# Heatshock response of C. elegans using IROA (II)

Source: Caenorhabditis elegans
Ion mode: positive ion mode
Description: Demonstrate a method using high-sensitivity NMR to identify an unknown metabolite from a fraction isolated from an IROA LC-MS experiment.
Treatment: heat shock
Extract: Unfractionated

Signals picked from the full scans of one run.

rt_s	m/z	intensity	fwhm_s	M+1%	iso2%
515	608.2836	3.0e6	3	-	-
515	610.2903	2.7e6	3	47	14
515	275.2199	2.4e6	3	-	-
515	257.2224	1.7e6	3	14	-
515	228.1960	6.1e6	3	15	-
516	211.1694	4.8e6	4	13	-
516	250.1778	2.7e6	3	13	-
516	237.1486	2.4e6	4	12	-
516	169.1224	1.7e6	5	-	-
516	193.1589	3.9e6	3	14	-
516	238.1802	2.0e6	3	16	-
517	256.1908	3.6e6	4	16	-
517	122.5472	1.5e7	225	-	-
517	81.5205	3.4e6	27	-	-
517	268.1907	5.6e6	3	16	-
517	290.1726	3.8e6	3	16	-
518	163.0754	1.0e7	6	10	-
518	110.5218	2.7e6	5	-	-
518	226.1802	9.9e6	3	14	-
518	248.1621	5.6e6	3	12	-
519	213.1487	2.5e6	6	-	-
519	230.1752	1.9e6	5	11	-
520	292.2635	1.2e7	4	19	2
520	313.1622	2.8e6	3	15	-
520	219.1744	2.4e6	5	17	-
520	110.5218	2.3e6	2	-	-
520	308.2060	2.3e6	3	12	-
520	291.1804	2.0e6	3	15	-
521	239.1642	8.0e6	3	16	-
521	123.0805	5.6e6	4	9	-
521	181.1224	2.1e6	3	15	-
523	210.1854	1.6e7	3	14	-
523	110.5218	2.4e6	12	-	-
523	339.1527	3.7e6	4	23	-
524	242.2843	3.0e6	6	16	-
524	105.0336	1.8e6	4	-	-
524	117.0911	4.9e6	4	7	-
525	243.1592	1.8e6	3	14	-
525	234.1490	4.9e6	5	14	-
525	185.1538	3.0e6	4	15	-
